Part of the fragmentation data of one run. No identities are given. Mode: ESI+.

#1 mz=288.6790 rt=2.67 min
110.0634;100
223.1521;52
178.1288;38
251.1476;22
224.1554;19
116.0632;14
179.1374;10
86.0828;10
95.0457;8
206.1280;7
111.0655;7
93.0323;6
117.0667;6
241.1879;5

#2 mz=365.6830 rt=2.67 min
244.1658;100
167.0778;72
168.0787;26
147.1049;21
217.1349;16
226.1415;12
130.0729;8
183.0678;7
245.1479;7
120.0794;7
112.0654;7
123.0666;7
215.1156;7
242.1392;7

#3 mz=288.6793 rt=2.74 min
110.0605;100
223.1511;65
178.1283;62
116.0598;27
251.1485;15
70.0479;13
206.1257;11
179.1270;10
86.0840;9
234.1144;7
252.1525;7
224.1476;7
83.0449;5
180.1379;5

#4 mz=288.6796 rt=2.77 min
110.0620;100
178.1291;56
223.1513;47
116.0618;19
70.0474;19
251.1458;18
206.1261;13
95.0494;10
179.1307;10
86.0836;7
111.0643;6
93.0285;6
224.1585;5
138.0562;5

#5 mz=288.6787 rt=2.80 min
110.0614;100
223.1541;61
178.1276;25
251.1491;24
70.0462;15
111.0623;14
116.0620;13
86.0798;12
224.1502;11
252.1526;10
83.0462;7
93.0362;7
188.0610;7
95.0457;6

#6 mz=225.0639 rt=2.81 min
179.0543;100
207.0532;30
152.0444;22
225.0652;18
208.0594;11
180.0583;10
197.0732;5

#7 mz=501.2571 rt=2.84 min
230.1117;100
337.2238;49
155.0725;36
301.1917;28
213.0836;28
183.1449;27
261.1243;27
252.1322;26
70.0484;25
233.1274;21
136.0649;19
240.1676;18
329.1818;17
245.1299;16

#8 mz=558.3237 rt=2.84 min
360.1898;100
263.1382;90
264.1490;11
361.1966;9
171.1487;8
219.1547;6
134.0066;5
184.1477;5
318.1386;5
229.1553;5
327.1953;5
468.7127;5
267.1860;5
503.9471;4

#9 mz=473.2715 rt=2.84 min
229.1531;100
217.1298;54
70.0468;28
183.1510;20
230.1557;20
247.0493;18
247.1309;17
77.9527;15
246.0632;14
113.0598;13
202.1172;13
193.0678;11
213.1282;11
345.6780;11

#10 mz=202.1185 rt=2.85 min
159.0616;100
202.1192;72
160.0683;23
120.0376;9
130.0602;8
183.0421;5
168.0789;5
172.0691;4
180.0617;4

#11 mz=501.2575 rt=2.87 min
230.1095;100
213.0804;42
155.0744;40
337.2239;35
183.1414;35
231.1128;19
217.1366;17
233.1303;16
245.1277;15
301.1894;15
252.1283;14
229.1026;12
261.1258;12
204.1385;11

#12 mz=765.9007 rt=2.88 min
229.1525;100
155.0742;24
230.1441;17
530.2940;15
365.2184;14
127.0783;12
399.2031;11
302.1446;11
337.2241;10
594.3248;9
183.1457;8
376.2266;8
252.1337;7
217.1245;6

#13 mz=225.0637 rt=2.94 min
179.0568;100
207.0515;44
180.0567;16
225.0638;12
197.0677;10
171.0472;6
181.0710;5
152.0410;5

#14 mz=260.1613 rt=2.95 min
260.1624;100
175.0612;36
146.0549;18
184.0701;17
186.0820;16
145.0461;12
188.0643;12
147.0630;12
168.0542;12
160.0646;11
154.0541;10
172.0693;10
91.0410;9
158.0515;9

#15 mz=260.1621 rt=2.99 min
260.1641;100
175.0551;35
146.0508;14
188.0657;13
147.0684;8
186.0772;7
170.0933;7
194.0790;7
242.1453;7
160.0663;6
172.0777;6
196.0822;6
159.0612;5
163.0593;5

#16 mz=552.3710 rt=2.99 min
229.1539;100
211.1409;33
183.1440;30
218.1181;15
184.1479;11
391.1977;9
337.2182;8
151.8152;8
165.1334;8
213.1385;8
244.1176;8
323.1611;7
424.4637;7
212.1486;7

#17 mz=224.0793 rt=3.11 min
179.0560;100
207.0530;42
180.0579;13
152.0439;9
197.0690;8
208.0546;7
181.0731;7
224.0802;6
153.0392;6
196.0836;4

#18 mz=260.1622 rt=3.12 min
260.1629;100
175.0552;57
188.0682;19
159.0653;10
242.1544;9
184.0694;8
146.0503;8
176.0634;7
186.0543;6
131.0779;6
170.0511;6
228.1335;6
174.0561;5
147.0584;5

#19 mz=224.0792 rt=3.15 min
179.0554;100
207.0525;32
180.0569;20
197.0671;11
152.0434;10
181.0688;8
171.0492;6
208.0580;6
224.0806;5
153.0379;4

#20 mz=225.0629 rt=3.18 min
179.0548;100
207.0512;37
178.0262;10
225.0603;10
152.0388;10
197.0638;9
180.0560;8
208.0551;7

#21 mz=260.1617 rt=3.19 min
260.1613;100
175.0578;60
176.0618;15
147.0585;12
188.0679;11
242.1536;8
159.0615;8
198.0859;7
160.0688;7
133.0240;5
184.0692;4
187.0811;4
243.1514;4
174.0560;3

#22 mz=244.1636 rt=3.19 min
159.0632;100
131.0268;22
145.0427;20
132.0797;19
171.0583;19
190.0762;19
120.0721;18
196.0546;18
172.0725;17
184.0865;17
232.0784;17
200.0491;15
183.0501;15
211.0859;15

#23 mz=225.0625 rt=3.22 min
179.0561;100
207.0525;24
180.0563;13
197.0647;13
153.0410;11
152.0411;9
178.0271;9
208.0558;8

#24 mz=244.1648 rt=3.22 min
244.1675;100
159.0585;18
184.0716;10
242.1580;8
160.0595;7
154.0689;6
120.0370;6
91.0465;5
173.0784;5
130.0578;5
177.0795;4
188.0687;4
175.0579;4
181.1059;3

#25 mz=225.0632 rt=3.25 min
179.0546;100
207.0529;26
180.0583;23
225.0604;12
152.0424;11
208.0542;10
197.0658;6
178.0304;6
153.0462;6

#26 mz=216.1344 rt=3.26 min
216.1336;100
159.0604;62
172.0734;18
160.0655;12
158.0587;10
173.0733;6
187.1259;6
186.0462;6
201.0484;5
174.0895;5
130.0507;4
184.0777;4
166.0759;4
146.0424;4

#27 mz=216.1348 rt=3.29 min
159.0620;100
216.1377;91
172.0699;18
173.0770;14
158.0509;14
160.0627;13
146.0502;5
185.0739;5
121.0521;5
105.0258;5
128.0521;5

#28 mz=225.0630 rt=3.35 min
179.0562;100
207.0536;33
225.0648;14
180.0572;13
152.0431;13
197.0670;6
170.0537;5
208.0546;5
153.0415;4

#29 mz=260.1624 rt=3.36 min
260.1632;100
175.0581;49
176.0600;14
188.0659;10
159.0608;9
147.0571;8
258.1528;4
172.9502;4
162.0439;3
189.0640;2
146.0616;2
173.0820;2
185.0741;2
224.1269;2

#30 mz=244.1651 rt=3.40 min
159.0612;100
172.0708;36
158.0544;22
160.0646;16
187.0483;16
179.0596;15
146.0585;14
177.0974;14
184.1132;14
185.0745;14
162.0514;13
175.0589;11
174.0567;10
226.1168;10

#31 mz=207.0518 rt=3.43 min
179.0552;100
153.0428;26
152.0421;23
180.0573;16
170.0548;13
102.0230;12
130.0295;10
115.0273;10
171.0505;9
197.0649;5

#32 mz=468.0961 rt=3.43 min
247.0472;100
253.0424;15
207.0510;14
273.0535;12
244.1625;10
262.0534;6
225.0614;6
255.0431;5
274.0522;4

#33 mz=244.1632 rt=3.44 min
159.0618;100
172.0704;98
160.0628;56
242.1555;40
139.0641;29
118.0553;28
184.0786;24
175.0504;20
163.0754;17
210.0876;17
146.0500;16
197.0652;15
176.0639;14
168.0706;13

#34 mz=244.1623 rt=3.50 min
244.1660;100
159.0607;66
175.0502;18
185.0728;18
242.1590;15
173.0785;11
172.0773;11
187.0568;10
160.0530;9
174.0816;8
148.0294;8
130.0220;7
147.0460;7
197.0739;7

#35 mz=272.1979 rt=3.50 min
272.2018;100
270.1833;42
159.0636;29
184.0723;24
172.0747;11
156.0700;10
198.0864;9
185.0798;5
186.0816;5
256.1636;5
175.0587;5
149.0316;5
145.0354;5
173.0778;4

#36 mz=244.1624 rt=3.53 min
159.0602;100
184.0721;64
172.0710;63
185.0805;37
158.0516;29
160.0594;25
186.0472;19
133.0785;17
242.1439;16
162.0515;15
98.0508;14
168.0791;14
170.0517;13
200.0745;12

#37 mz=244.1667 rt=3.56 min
244.1693;100
159.0654;24
172.0674;20
242.1512;11
160.0676;10
185.0748;7
165.0353;7
158.0495;6
173.0683;6
175.0592;6
184.0709;6
229.1248;5
174.0401;5
180.1648;5

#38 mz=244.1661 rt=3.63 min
244.1679;100
159.0626;33
172.0703;24
184.0711;13
175.0613;9
242.1505;9
160.0704;8
146.0549;7
185.0811;6
130.0562;5
173.0803;5
147.0617;4
174.0531;3
126.8650;2

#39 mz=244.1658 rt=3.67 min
244.1682;100
159.0624;47
172.0714;30
242.1541;10
160.0680;8
130.0585;7
173.0724;7
186.0849;6
146.0529;6
184.0677;5
175.0553;5
185.0771;5
168.0754;5
167.0702;3

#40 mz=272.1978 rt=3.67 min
272.2015;100
159.0609;37
270.1838;32
184.0717;21
172.0716;16
186.0854;11
168.0789;11
185.0753;11
214.1259;8
198.0869;6
145.0481;6
161.0709;6
160.0714;5
130.0564;4

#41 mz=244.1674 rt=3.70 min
244.1687;100
159.0612;40
172.0722;11
184.0712;7
173.0779;6
185.0758;4
242.1550;4
160.0690;3
175.0606;3
186.0782;3
130.0616;2
174.0563;2
144.0315;2

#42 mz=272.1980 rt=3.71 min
272.2006;100
159.0611;58
270.1859;55
184.0714;35
172.0714;31
175.0600;15
185.0780;14
173.0726;11
186.0819;7
160.0666;7
212.1064;6
210.0782;4
246.9337;3
173.9051;3

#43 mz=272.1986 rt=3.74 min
272.2013;100
270.1848;75
159.0635;69
172.0690;59
184.0733;48
185.0779;25
160.0672;19
173.0775;9
186.0824;8
175.0546;7
168.0768;5
188.0650;5
170.0513;4
163.0507;4

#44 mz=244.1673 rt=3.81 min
244.1675;100
159.0613;47
172.0693;17
242.1526;9
160.0675;6
184.0677;4
173.0805;3
185.0818;2
186.0875;2
161.0669;2
130.0615;2
158.0509;2

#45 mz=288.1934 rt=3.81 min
270.1847;100
159.0617;48
288.1899;23
271.1897;22
172.0724;11
286.1750;11
198.0842;10
158.0520;7
184.0725;7
160.0719;6
146.0489;6
200.0988;6
199.0921;5
162.0454;4

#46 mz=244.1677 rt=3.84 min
244.1670;100
159.0625;37
172.0705;15
160.0663;10
184.0724;7
175.0607;4
173.0772;3
185.0804;3
242.1518;3
186.0854;2
198.0877;2
130.0582;2

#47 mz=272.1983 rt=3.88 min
272.2005;100
270.1860;47
159.0622;31
184.0714;28
172.0699;16
185.0789;15
186.0870;7
175.0615;5
168.0723;3
173.0774;3
160.0676;3
177.0381;2
198.0903;2
188.0697;2

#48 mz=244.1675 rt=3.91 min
244.1685;100
159.0617;55
184.0706;21
172.0714;19
185.0754;11
242.1504;11
160.0657;7
173.0772;5
186.0812;4
130.0570;4
168.0757;2

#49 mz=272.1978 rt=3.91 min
272.1992;100
270.1840;42
159.0623;28
184.0704;26
172.0714;20
185.0784;12
186.0864;6
168.0744;4
160.0615;4
158.0534;3
173.0789;3
198.0826;3
175.0614;2
188.0719;2

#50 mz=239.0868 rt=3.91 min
184.0720;100
185.0813;16
159.0596;10
168.0745;9
172.0857;8
156.0780;7
166.9814;5
160.0692;4

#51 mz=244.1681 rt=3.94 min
244.1687;100
159.0625;63
172.0712;16
160.0658;7
173.0759;4

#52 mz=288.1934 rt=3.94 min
288.1947;100
175.0588;45
286.1787;43
159.0562;31
188.0636;24
172.0722;17
186.0820;17
202.0714;15
198.0862;14
184.0715;13
176.0673;11
174.0441;8
226.1161;8
158.0590;7

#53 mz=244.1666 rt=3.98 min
244.1670;100
159.0616;43
172.0724;13
186.0491;10
160.0628;5
158.0544;4
173.0774;3
188.0630;2
174.0573;2

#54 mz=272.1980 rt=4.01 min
272.1993;100
270.1837;50
159.0618;37
184.0712;31
185.0769;18
172.0700;18
186.0885;4
173.0766;4
160.0657;4
168.0760;4
158.0508;2
198.0815;2
175.0566;2

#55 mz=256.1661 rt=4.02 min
159.0626;100
175.0582;64
186.0521;45
256.1693;32
146.0578;26
188.0650;25
172.0690;16
184.0726;15
202.0913;13
158.0540;12
185.0752;12
84.0742;10
181.0804;10
226.1159;8

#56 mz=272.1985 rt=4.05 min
272.2000;100
270.1839;59
159.0611;41
172.0696;27
184.0711;25
186.0826;13
185.0770;11
160.0636;8
173.0762;5
198.0868;5
168.0748;3

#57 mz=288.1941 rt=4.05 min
288.1939;100
286.1794;74
175.0563;60
159.0623;40
184.0697;26
198.0925;24
186.0783;24
188.0645;23
162.0494;23
146.0524;18
160.0649;17
174.0497;14
176.0629;14
145.0399;11

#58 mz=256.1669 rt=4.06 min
175.0572;100
186.0504;86
159.0610;52
188.0674;34
256.1659;32
184.0681;27
189.0752;23
185.0734;19
172.0718;19
146.0479;17
173.0730;15
199.0592;10
170.0422;9
176.0590;9

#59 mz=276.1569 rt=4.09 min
274.1821;100
175.0531;43
147.0590;17
273.2044;15
146.0558;13
188.0662;12
172.0716;10
201.0762;9
143.0844;7
104.0353;7
173.0805;7
229.1073;6
119.0617;6
159.0729;6

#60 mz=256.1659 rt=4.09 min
186.0523;100
175.0572;78
172.0713;61
159.0607;47
256.1686;45
184.0711;25
188.0665;18
174.0514;14
187.0568;14
185.0743;13
201.0715;8
176.0638;8
167.7896;8
120.0724;7

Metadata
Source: Pseudomonas aeruginosa
MS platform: microTOF LC
Extract: ethyl acetate/methanol
Genotype: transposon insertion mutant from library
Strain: PA14
Project: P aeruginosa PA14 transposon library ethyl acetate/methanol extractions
